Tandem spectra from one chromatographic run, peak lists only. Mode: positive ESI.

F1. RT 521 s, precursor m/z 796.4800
intense [33-100%] at m/z 542.250	796.478.
moderate [8-33%] at m/z 543.257	544.252.
faint [0-8%] at m/z 148.007	184.074	335.237	337.249	462.268	463.261	794.487	794.547.

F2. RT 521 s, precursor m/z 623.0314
intense [33-100%] at m/z 477.986	540.004	623.031.
moderate [8-33%] at m/z 331.953	351.964	393.971	413.974	415.966	455.977	475.996	478.973	541.006	558.017	621.455.
faint [0-8%] at m/z 125.992	269.935	287.942	289.944	291.937	311.945	329.962	333.941	352.939	353.955	363.217	457.982	477.907	620.456.

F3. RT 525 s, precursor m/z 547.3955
intense [33-100%] at m/z 253.142.
moderate [8-33%] at m/z 225.112	265.135	545.388	545.432	547.399.
faint [0-8%] at m/z 119.088	149.112	179.072	191.171	221.112	231.076	239.160	251.169	254.080	254.144	263.138	266.152	279.197	289.134	291.202	292.139	379.281	439.289	531.374	544.395.

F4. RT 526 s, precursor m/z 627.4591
intense [33-100%] at m/z 347.220	349.233	363.208	371.218	373.239	375.214	625.445.
moderate [8-33%] at m/z 167.106	209.117	235.136	317.219	327.192	332.185	335.185	336.194	343.159	345.173	345.202	348.216	349.113	351.254	369.198	372.220	373.161	374.234	375.248	624.007	624.442.

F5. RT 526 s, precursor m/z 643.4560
intense [33-100%] at m/z 289.140	387.212	389.225	641.439	643.455.
moderate [8-33%] at m/z 149.135	171.121	223.129	290.133	329.207	342.216	349.193	357.187	359.178	360.189	361.196	362.185	363.211	364.224	367.186	377.239	385.208	388.213	391.227	640.449	641.333.
faint [0-8%] at m/z 381.224	390.235.

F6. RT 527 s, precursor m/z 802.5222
intense [33-100%] at m/z 337.251	462.265.
moderate [8-33%] at m/z 126.024	184.076	208.066	209.132	213.164	227.149	227.180	319.242	338.256	463.275	464.268	799.478.
faint [0-8%] at m/z 148.005	201.165	228.144	241.157	241.197	319.204	352.159	484.237	502.260	520.267	544.218	798.486	800.478	800.526.

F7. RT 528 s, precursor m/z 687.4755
intense [33-100%] at m/z 184.074	685.465	687.480.
moderate [8-33%] at m/z 333.205	353.243	431.204	433.259	684.491	685.396.
faint [0-8%] at m/z 109.108	135.121	225.161	337.246	361.257	367.268	369.208	370.273	371.207	385.244	391.206	393.215	395.209	403.215	406.227	434.256	651.455	684.401	685.329.

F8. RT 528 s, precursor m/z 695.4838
intense [33-100%] at m/z 413.226	693.472	695.482.
moderate [8-33%] at m/z 315.155	403.243	411.218	411.246	413.290	414.235	415.242	417.255	441.248	443.280	638.455	692.427.
faint [0-8%] at m/z 187.154	303.201	317.176	329.181	349.238	369.185	371.221	379.280	387.212	399.213	412.276	414.188	416.253.

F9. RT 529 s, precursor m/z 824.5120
intense [33-100%] at m/z 148.006	395.260	462.263	484.249	502.258	699.497	700.489	824.509.
moderate [8-33%] at m/z 337.252	359.230	377.247	396.254	463.265	485.253	486.260	503.257	520.268	521.269	681.486	682.495	701.507	806.505.
faint [0-8%] at m/z 126.025	227.142	319.243	484.165	522.281	701.484.

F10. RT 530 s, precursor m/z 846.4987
intense [33-100%] at m/z 484.250	542.251	846.501.
moderate [8-33%] at m/z 148.004	395.254	462.263	485.252	502.253	543.257	723.501.
faint [0-8%] at m/z 184.076	351.232	359.228	484.142	503.236	520.208	520.270	543.172	544.260	705.486	706.476	724.495	813.511	830.513	831.505	842.490	843.534	844.543.

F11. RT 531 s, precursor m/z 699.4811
intense [33-100%] at m/z 699.481.
moderate [8-33%] at m/z 413.226	414.230	415.236	696.491	697.499.
faint [0-8%] at m/z 315.155	316.163	317.151	347.217	370.193	371.208	373.230	379.280	404.246	413.270	416.253	417.195	417.247	420.241	441.232	441.267	443.213	443.274	611.458	695.454	695.518	697.370.

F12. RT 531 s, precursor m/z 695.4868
intense [33-100%] at m/z 315.152	413.228	693.465	695.486.
moderate [8-33%] at m/z 411.215	414.229	415.221	415.253	431.272	692.486.
faint [0-8%] at m/z 107.055	288.175	289.133	297.153	316.158	317.170	343.193	381.237	401.218	403.242	404.239	411.255	412.198	441.260	443.195	443.222	443.276	693.298.

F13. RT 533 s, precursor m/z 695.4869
intense [33-100%] at m/z 315.156	413.227	693.467	695.482.
moderate [8-33%] at m/z 411.220	412.218	414.230	415.207	415.235	441.259	692.441	692.494.
faint [0-8%] at m/z 184.072	217.125	275.111	316.154	332.201	399.198	403.231	411.176	413.142	414.170	414.279	416.248	417.258	441.223	441.295	443.255.

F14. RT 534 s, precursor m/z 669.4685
intense [33-100%] at m/z 413.235	667.466	669.469.
moderate [8-33%] at m/z 289.140	315.154	385.200	387.212	389.224	414.237	415.242.
faint [0-8%] at m/z 275.100	290.139	317.179	321.241	337.210	343.188	367.195	388.216	390.227	391.231	401.230	411.166	411.219	412.252	416.253	417.246	666.413	666.463.

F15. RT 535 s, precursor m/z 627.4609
intense [33-100%] at m/z 345.202	347.220	349.231	371.219	373.229	625.435	627.463.
moderate [8-33%] at m/z 207.098	209.122	249.142	315.192	333.203	343.187	344.189	345.156	348.217	363.219	369.197	372.220	374.230	375.249	624.445.
faint [0-8%] at m/z 167.076	287.160	351.198	356.289	367.194	375.213.

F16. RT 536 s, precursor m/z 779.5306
intense [33-100%] at m/z 337.250	462.265	463.271.
moderate [8-33%] at m/z 148.007	199.149	208.066	209.133	227.144	319.238	320.244	338.253	464.269.
faint [0-8%] at m/z 126.023	213.170	227.175	228.146	229.157	241.162	319.199	335.238	339.262	460.242	478.254	650.487	651.488	775.504	776.507	777.545.

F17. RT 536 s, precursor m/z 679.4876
intense [33-100%] at m/z 397.233	427.282	677.486	679.491.
moderate [8-33%] at m/z 184.073	209.118	353.212	365.236	377.268	387.224	395.216	398.235	399.249	425.267	676.454	677.390.
faint [0-8%] at m/z 319.255	377.228	378.257	385.240	396.230	399.218	423.247	425.230	428.259	445.285	587.477	641.435.

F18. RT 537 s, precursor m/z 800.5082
intense [33-100%] at m/z 148.006	484.248	502.257	675.495	676.500	800.508.
moderate [8-33%] at m/z 337.248	395.256	411.247	462.259	485.252	486.251	503.263	518.254	520.271	536.268	542.250	657.483	658.492	677.503	782.495	796.478	797.487	798.488.
faint [0-8%] at m/z 359.233	377.236	543.256	783.511.

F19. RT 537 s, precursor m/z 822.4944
intense [33-100%] at m/z 542.250	822.492.
moderate [8-33%] at m/z 148.004	540.233	543.249.
faint [0-8%] at m/z 337.249	395.242	462.266	484.246	485.245	502.249	544.246	699.503	820.561.

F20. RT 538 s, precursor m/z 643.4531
intense [33-100%] at m/z 643.451.
moderate [8-33%] at m/z 349.198	369.277	389.227	641.464.
faint [0-8%] at m/z 135.118	145.103	227.179	261.147	289.205	329.199	335.214	347.216	351.246	353.259	359.209	361.228	363.216	363.243	366.264	371.210	375.228	387.178	387.209	390.228	391.247	640.428	640.466.

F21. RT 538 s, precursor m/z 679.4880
intense [33-100%] at m/z 427.280.
moderate [8-33%] at m/z 397.230	428.281	445.289	677.474	679.484.
faint [0-8%] at m/z 184.070	369.272	377.258	395.222	398.239	399.249	425.265	446.295.

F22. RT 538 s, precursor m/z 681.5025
intense [33-100%] at m/z 427.280	681.505.
moderate [8-33%] at m/z 397.233	428.282	445.299	679.485.
faint [0-8%] at m/z 398.231	399.243	429.282	446.299	678.499.

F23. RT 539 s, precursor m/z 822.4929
intense [33-100%] at m/z 542.253	822.492.
moderate [8-33%] at m/z 540.237	543.253.
faint [0-8%] at m/z 148.008	319.240	337.235	337.261	395.261	462.235	462.271	463.266	484.247	485.247	502.260	503.260	520.274	540.129	541.233	541.282	542.155	544.216	544.251	682.510	699.507	819.510	819.577	820.567.

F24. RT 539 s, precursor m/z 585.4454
intense [33-100%] at m/z 293.206	321.237	585.445.
moderate [8-33%] at m/z 275.204	289.175	291.195	294.209	302.216	303.182	303.230	305.205	307.220	317.208	319.223	322.238	329.186	331.192	331.224	332.227	333.235	334.243	583.403	583.437.
faint [0-8%] at m/z 291.156	300.167	317.150	318.214	330.211.

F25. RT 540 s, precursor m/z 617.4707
intense [33-100%] at m/z 323.215	351.250	617.463.
moderate [8-33%] at m/z 319.186	324.219	349.234	352.250	361.233	363.253	615.458.
faint [0-8%] at m/z 249.153	263.165	301.164	315.226	321.202	325.221	335.207	347.223	375.245	614.445.

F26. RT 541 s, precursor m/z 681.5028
intense [33-100%] at m/z 397.229	427.277	679.487	681.501.
moderate [8-33%] at m/z 179.071	339.192	353.208	389.266	398.239	399.247	400.255	425.263	426.270	428.281	445.288	678.469.
faint [0-8%] at m/z 219.102	301.172	349.227	365.233	377.237	379.226	385.222	395.214	396.216	401.233	429.264	678.549.

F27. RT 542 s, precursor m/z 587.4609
intense [33-100%] at m/z 293.207	319.227	321.238	331.221	333.236	585.436	587.458.
moderate [8-33%] at m/z 221.114	289.218	291.189	292.195	294.210	303.196	305.159	305.207	307.229	317.250	320.225	322.236	329.168	329.207	330.211	332.173	332.229	334.240	335.261	357.195	584.414.

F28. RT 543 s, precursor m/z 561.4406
intense [33-100%] at m/z 305.206	559.437	561.448.
moderate [8-33%] at m/z 135.118	264.262	265.169	267.149	277.167	279.194	293.206	303.143	303.190	304.189	306.199	307.223	331.215	332.219	333.239	334.239.
faint [0-8%] at m/z 133.103	147.136	252.274	275.194	307.169	331.180	333.194	558.435	559.249.

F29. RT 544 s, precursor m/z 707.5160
intense [33-100%] at m/z 425.263	427.282	707.518.
moderate [8-33%] at m/z 349.232	377.238	377.267	426.265	427.208	428.284	443.276	445.289	704.492	705.424	705.487.
faint [0-8%] at m/z 209.123	289.208	319.259	333.245	351.224	378.252	411.198	413.210	423.162	423.228	444.272	453.266	667.459	704.440.

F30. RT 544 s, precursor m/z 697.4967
intense [33-100%] at m/z 315.156	413.224	415.244	695.487	697.497.
moderate [8-33%] at m/z 289.146	317.176	403.247	411.227	411.245	412.255	412.278	414.232	416.246	417.229	441.263	442.258	694.469.
faint [0-8%] at m/z 141.094	209.128	337.247	367.224	373.234	405.265	443.280	659.491	695.291	695.374.

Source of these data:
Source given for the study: animalia
MS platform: maXis
Preparation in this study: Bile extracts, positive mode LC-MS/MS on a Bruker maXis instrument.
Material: bile
Method: positive mode LC-MS/MS, maXis
Project: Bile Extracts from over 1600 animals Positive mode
